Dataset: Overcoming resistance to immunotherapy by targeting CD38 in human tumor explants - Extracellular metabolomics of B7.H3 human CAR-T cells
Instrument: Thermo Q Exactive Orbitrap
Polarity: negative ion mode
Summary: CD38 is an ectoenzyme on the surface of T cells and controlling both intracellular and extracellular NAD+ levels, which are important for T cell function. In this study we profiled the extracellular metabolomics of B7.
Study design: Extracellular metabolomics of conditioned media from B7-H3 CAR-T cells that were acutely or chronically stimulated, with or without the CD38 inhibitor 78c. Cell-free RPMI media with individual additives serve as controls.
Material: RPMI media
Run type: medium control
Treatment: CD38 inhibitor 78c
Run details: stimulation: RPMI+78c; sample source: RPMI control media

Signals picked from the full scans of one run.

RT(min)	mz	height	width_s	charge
17.71	760.098	6.7e5	15	-
17.71	93.859	5.2e5	22	-
17.71	373.884	5.1e5	16	-
17.71	93.861	5.1e5	22	-
17.71	163.015	4.9e5	26	-
17.73	944.024	2.4e6	18	-
17.73	134.973	2.2e6	34	-
17.73	732.426	1.8e6	9	3
17.73	648.118	1.7e6	21	-
17.73	789.740	1.7e6	23	-
17.73	719.431	1.4e6	18	-
17.73	817.400	1.2e6	15	-
17.73	711.435	1.1e6	10	-
17.73	73.978	1.1e6	23	-
17.73	70.313	9.4e5	24	-
17.73	377.901	8.8e5	14	-
17.73	103.411	7.7e5	25	-
17.73	788.090	7.0e5	16	-
17.73	354.892	6.6e5	26	-
17.73	687.281	5.6e5	6	-
17.73	720.267	5.6e5	17	-
17.73	704.108	5.5e5	18	-
17.73	816.085	5.1e5	8	-
17.73	458.826	5.1e5	25	-
17.73	376.887	5.0e5	17	-
17.73	100.219	4.9e5	26	-
17.73	230.947	4.7e5	16	-
17.73	211.953	4.0e5	18	-
17.73	83.725	3.9e5	30	-
17.75	270.928	2.3e6	26	-
17.75	683.776	1.8e6	15	-
17.75	873.715	1.7e6	17	-
17.75	601.804	1.6e6	21	-
17.75	852.721	1.6e6	13	-
17.75	378.885	1.4e6	27	-
17.75	311.930	1.2e6	15	-
17.75	886.728	1.0e6	13	-
17.75	708.274	5.9e5	23	-
17.75	85.751	5.5e5	23	-
17.75	434.855	5.4e5	13	-
17.75	626.129	5.0e5	14	-
17.77	898.208	2.3e6	22	-
17.77	860.384	1.9e6	17	-
17.77	692.784	1.6e6	26	-
17.77	389.877	1.6e6	21	-
17.77	896.038	1.5e6	18	-
17.77	277.924	1.5e6	31	-
17.77	860.717	1.2e6	16	-
17.77	653.794	9.5e5	19	-
17.77	101.989	8.6e5	31	-
17.77	356.904	7.9e5	29	-
17.77	931.359	7.3e5	7	-
17.77	82.087	6.7e5	25	-
17.79	334.912	1.5e6	26	-
17.79	838.729	1.4e6	21	-
17.79	984.175	1.2e6	19	2
17.79	387.878	1.2e6	14	-
17.79	167.960	1.1e6	32	-
17.79	782.079	1.1e6	17	-
17.79	376.906	8.9e5	26	-
17.79	294.918	8.4e5	33	-
17.79	254.928	8.0e5	18	-
17.79	468.854	7.8e5	27	-
17.79	315.901	7.0e5	19	-
17.79	705.773	6.9e5	27	-
17.79	851.405	6.9e5	18	-
17.79	482.870	6.4e5	17	-
17.79	82.085	6.2e5	25	-
17.79	724.774	6.0e5	10	-
17.79	141.981	3.8e5	21	-
17.81	296.907	2.3e6	29	-
17.81	256.926	1.7e6	33	-
17.81	313.917	1.2e6	29	-
17.81	100.001	1.2e6	8	-
17.81	754.753	1.1e6	24	-
17.81	310.934	1.0e6	30	-
17.81	82.975	1.0e6	26	-
17.81	643.797	9.6e5	18	-
17.81	880.716	8.8e5	8	-
17.81	774.752	8.0e5	19	-
17.81	780.757	7.5e5	24	-
17.81	266.928	4.2e5	7	-
17.81	168.973	3.7e5	15	-
17.83	228.943	1.9e6	34	-
17.83	294.920	1.8e6	29	-
17.83	400.895	1.8e6	27	-
17.83	825.061	1.7e6	22	-
17.83	334.916	1.6e6	29	-
17.83	661.449	1.5e6	14	-
17.83	548.828	1.5e6	26	-
17.83	684.110	1.4e6	26	-
17.83	895.705	1.2e6	19	-
17.83	810.072	1.2e6	14	-
17.83	454.851	1.0e6	18	-
17.83	655.289	1.0e6	21	-
17.83	242.944	6.8e5	25	-
17.83	440.891	6.6e5	10	-
17.83	208.954	5.2e5	17	-
17.83	699.774	5.1e5	11	-
17.83	222.926	4.8e5	7	-
17.83	674.798	4.6e5	6	-
17.83	187.960	4.1e5	15	-
17.83	228.839	3.4e5	13	-
17.83	248.894	2.7e5	11	-
17.85	162.967	2.1e6	16	-
17.85	190.955	1.9e6	31	-
17.85	183.983	1.3e6	15	-
17.85	590.814	1.2e6	17	-
17.85	343.896	1.0e6	24	-
17.85	268.938	8.7e5	26	-
17.85	228.916	7.5e5	15	-
17.85	916.037	7.2e5	13	-
17.85	971.689	6.4e5	18	-
17.87	162.953	2.1e6	16	-
17.87	188.956	9.1e5	37	-
17.87	237.932	6.2e5	33	-
17.87	188.930	6.1e5	15	-
17.89	171.960	9.6e5	29	-
17.89	207.953	7.5e5	25	-
17.89	166.953	4.4e5	8	-
17.89	372.893	3.9e5	13	-
17.89	228.957	3.6e5	5	-
17.90	794.731	1.2e6	7	-
17.90	417.860	6.5e5	8	-
17.90	378.902	4.6e5	7	-
17.90	773.250	4.1e5	6	-
17.92	865.373	6.9e5	7	-
17.92	759.409	5.1e5	9	-
17.92	800.230	4.8e5	8	-
17.92	991.660	4.1e5	7	-
17.92	108.045	3.9e5	15	-
17.92	185.976	3.5e5	14	-
17.94	905.692	1.3e6	8	-
17.94	688.766	7.4e5	8	-
17.94	724.087	6.8e5	6	-
17.94	830.051	6.1e5	7	-
17.94	662.775	4.9e5	10	-
17.94	150.962	3.9e5	14	-
17.94	142.982	3.7e5	14	-
17.94	81.015	2.7e5	16	-
17.96	799.728	1.9e6	8	1
17.96	832.713	1.7e6	9	-
17.96	674.269	8.4e5	8	2
17.96	958.677	6.3e5	9	-
17.96	534.814	6.0e5	7	-
17.96	780.234	5.6e5	5	-
17.96	821.723	4.0e5	5	-
17.96	715.758	3.3e5	7	-
17.98	885.697	9.8e5	10	-
17.98	621.286	7.7e5	6	-
17.98	938.678	7.5e5	11	-
17.98	694.266	6.5e5	10	2
17.98	737.417	4.8e5	8	-
17.98	774.729	4.2e5	7	-
17.98	514.818	4.0e5	6	-
17.98	747.247	3.3e5	5	-
17.98	306.921	2.7e5	10	-
18.00	946.667	2.4e6	9	1
18.00	779.733	2.3e6	8	-
18.00	587.797	2.0e6	9	-
18.00	668.763	1.3e6	10	-
18.00	376.370	7.9e5	9	-
18.00	893.683	6.6e5	7	-
18.00	735.237	4.4e5	7	2
18.00	496.826	4.1e5	6	-
18.00	708.758	4.1e5	6	-
18.00	694.091	3.4e5	5	-
18.02	461.836	2.4e6	9	-
18.02	681.755	2.2e6	7	-
18.02	595.784	1.5e6	6	1
18.02	409.356	1.4e6	8	-
18.02	701.750	1.3e6	7	1
18.02	342.883	1.1e6	10	-
18.02	807.715	1.1e6	6	-
18.02	754.733	1.1e6	7	1
18.02	356.374	9.7e5	8	-
18.02	924.682	9.4e5	8	-
18.02	787.718	7.5e5	6	-
18.02	880.694	5.8e5	8	-
18.02	815.702	5.0e5	6	-
18.02	913.681	3.7e5	9	-
18.02	712.753	3.2e5	5	-
18.02	246.929	3.0e5	9	-
18.02	649.269	2.9e5	6	-
18.04	500.823	1.5e6	9	-
18.04	648.767	1.5e6	7	-
18.04	962.641	1.4e6	7	1
18.04	575.788	1.4e6	9	1
18.04	302.890	1.1e6	7	-
18.04	762.719	8.0e5	5	-
18.04	742.722	7.9e5	7	-
18.04	670.763	7.5e5	6	-
18.04	232.924	7.1e5	22	-
18.04	795.707	6.5e5	5	-
18.04	606.787	4.3e5	9	-
18.04	629.273	4.2e5	6	-
18.04	218.926	4.1e5	14	-
18.04	322.886	4.1e5	3	-
18.04	394.860	3.9e5	11	-
18.04	542.800	3.8e5	7	-
18.04	940.658	3.5e5	5	-
18.04	848.690	2.8e5	5	-
18.04	180.958	2.7e5	16	-
18.06	856.676	2.2e6	7	1
18.06	750.712	2.1e6	8	-
18.06	328.888	1.7e6	13	-
18.06	469.823	1.6e6	8	-
18.06	636.758	1.4e6	6	1
18.06	709.737	1.3e6	5	-
18.06	689.741	1.3e6	6	-
18.06	656.754	1.1e6	7	-
18.06	583.775	1.1e6	7	-
18.06	684.739	9.4e5	8	-
18.06	603.771	9.3e5	8	-
18.06	978.614	8.1e5	7	-
18.06	697.728	7.0e5	7	-
18.06	417.343	6.4e5	8	-
18.06	770.708	5.7e5	6	-
18.06	686.738	4.4e5	7	-
18.06	823.689	4.1e5	7	-
18.06	378.865	3.7e5	10	-
18.06	728.727	2.6e5	8	-
18.08	477.810	1.4e6	7	1
18.08	766.686	1.3e6	8	-
18.08	580.770	6.3e5	7	-
18.08	717.724	6.2e5	5	-
18.08	664.740	6.0e5	7	-
18.08	652.732	5.0e5	8	-
18.08	364.361	4.7e5	7	-
18.08	599.748	4.6e5	8	1
18.08	790.703	3.9e5	6	-
18.08	372.878	3.3e5	10	-
18.08	811.680	3.0e5	5	-
18.08	874.650	3.0e5	7	-
18.08	778.695	2.8e5	5	-
18.08	558.776	2.7e5	7	-
18.08	806.677	2.6e5	6	-
18.08	293.898	2.4e5	14	-
18.10	222.923	1.6e6	15	-
18.10	872.650	1.4e6	7	-
18.10	516.797	1.1e6	10	-
18.10	591.762	9.7e5	7	-
18.10	611.759	8.0e5	7	-
18.10	705.715	6.3e5	6	1
18.10	619.746	5.9e5	6	-
18.10	700.713	5.5e5	8	-
18.10	672.728	4.6e5	7	-
18.10	994.587	3.8e5	6	-
18.10	622.763	3.7e5	8	-
18.10	312.893	3.5e5	5	-
18.10	680.717	3.3e5	7	-
18.10	372.348	2.5e5	7	-
18.10	266.913	2.4e5	12	-
18.12	660.719	2.2e6	9	1
18.12	288.895	2.0e6	14	-
18.12	371.846	2.0e6	9	1
18.12	594.746	1.9e6	10	-
18.12	391.842	1.2e6	8	1
18.12	485.797	9.7e5	8	-
18.12	300.872	8.7e5	13	-
18.12	888.623	8.6e5	8	-
18.12	713.703	5.3e5	7	1
18.12	410.833	5.0e5	13	-
18.12	638.737	4.0e5	9	-
18.12	653.731	3.5e5	6	-
18.12	668.706	3.3e5	7	-
18.12	733.698	3.2e5	7	-
18.12	768.685	3.0e5	7	-
18.12	702.711	2.9e5	6	-
18.12	890.622	2.8e5	8	-
18.12	502.770	2.6e5	13	-
18.12	518.796	2.4e5	7	-
18.12	433.317	2.4e5	6	-
18.13	156.952	2.5e6	19	-
18.13	440.802	1.2e6	9	1
18.13	676.694	1.2e6	9	1
18.13	161.957	8.5e5	17	-
18.13	493.784	7.8e5	7	1
18.13	782.659	7.2e5	9	-
18.13	607.735	6.9e5	6	1
18.13	399.830	5.9e5	7	-
18.13	596.745	5.7e5	7	-
18.13	904.597	4.8e5	9	-
18.13	716.686	3.9e5	9	-
18.13	627.734	3.8e5	6	1
18.13	272.900	3.4e5	10	-
18.13	206.928	3.3e5	10	-
18.13	920.571	3.0e5	10	-
18.13	282.902	2.7e5	16	-
18.13	388.867	2.4e5	7	-
18.13	669.705	2.3e5	8	-
18.15	532.771	1.1e6	10	-
18.15	610.722	8.4e5	12	-
18.15	379.833	7.8e5	9	1
18.15	344.862	6.2e5	14	-
18.15	501.771	4.8e5	9	-
18.15	387.820	3.8e5	8	-
18.15	688.703	3.3e5	7	-
18.15	612.721	3.2e5	9	-
18.15	784.658	3.2e5	8	-
18.15	721.689	2.8e5	6	-
18.15	737.663	2.7e5	5	-
18.15	718.685	2.6e5	7	-
18.15	732.660	2.4e5	9	-
18.15	306.867	2.3e5	13	-
18.17	504.755	1.9e6	13	-
18.17	570.728	1.7e6	12	1
18.17	426.807	4.7e5	15	-
18.17	626.696	3.7e5	13	-
18.17	654.711	3.4e5	9	-
18.17	388.852	2.7e5	14	-
18.17	509.758	2.7e5	12	-
18.19	304.869	1.5e6	15	-
18.19	548.744	8.2e5	13	-
18.19	141.973	8.0e5	23	-
18.19	692.668	6.7e5	10	-
18.19	798.633	5.4e5	9	1
18.19	588.700	4.2e5	10	-
18.19	277.857	2.6e5	13	-
18.21	586.702	8.5e5	14	-
18.21	520.729	7.3e5	14	-
18.21	506.753	4.9e5	13	-
18.21	238.897	4.9e5	19	-
18.21	282.887	3.8e5	16	-
18.21	602.675	3.5e5	15	-
18.21	708.642	3.5e5	14	-
18.21	202.940	3.5e5	16	-
18.21	814.606	3.4e5	10	-
18.21	360.836	3.4e5	12	-
18.21	550.743	2.6e5	13	-
18.21	745.650	2.4e5	6	-
18.21	316.846	2.4e5	14	-
18.21	670.685	2.3e5	14	-
18.23	216.915	7.1e5	20	-
18.23	196.906	5.8e5	17	-
18.23	119.001	5.4e5	17	-
18.23	564.720	4.7e5	13	-
18.23	482.735	4.5e5	14	-
18.23	442.781	3.8e5	14	-
18.23	420.800	3.1e5	14	-
18.23	456.776	2.9e5	19	-
18.23	322.841	2.7e5	14	-
18.25	278.851	1.7e6	16	-
18.25	154.915	1.6e6	17	-
18.25	404.825	3.2e5	13	-
18.25	522.727	2.9e5	15	-
18.27	72.969	2.4e6	22	-
18.27	320.843	1.2e6	15	-
18.27	480.737	1.2e6	14	-
18.27	414.766	8.0e5	15	-
18.27	336.817	5.8e5	13	-
18.27	374.773	4.6e5	10	-
18.27	496.711	3.2e5	13	-
18.27	416.763	2.6e5	14	-
18.27	177.931	2.5e5	17	-
18.27	156.913	2.4e5	16	-
18.29	292.827	1.2e6	14	-
18.29	200.903	5.1e5	19	-
18.29	294.825	3.7e5	13	-
18.29	298.861	2.8e5	13	-
18.29	260.905	2.7e5	19	-
18.29	580.694	2.5e5	14	-
18.31	97.984	4.8e5	24	-
18.66	96.977	4.8e5	7	-
18.68	416.842	5.0e5	34	-
18.80	89.024	9.5e5	18	-
18.86	96.977	5.1e5	13	-
18.94	95.980	7.8e5	42	-
18.94	334.896	6.6e5	47	-
18.94	400.868	4.9e5	32	-
18.96	294.903	4.1e5	59	-
19.00	94.993	9.0e5	51	-
19.08	128.035	1.2e6	42	-
19.08	101.024	1.1e6	11	-
19.08	89.024	1.0e6	11	-
19.12	94.993	8.8e5	5	-
19.18	101.024	1.1e6	13	-
19.18	89.024	1.1e6	14	-
19.36	120.972	3.7e5	75	-
19.40	101.024	1.1e6	12	-
19.50	96.977	5.2e5	6	-
19.66	95.980	8.0e5	35	-
19.70	116.928	6.4e5	64	-
19.76	89.024	1.1e6	19	-
19.78	95.980	8.8e5	7	-
19.78	96.977	5.5e5	23	-
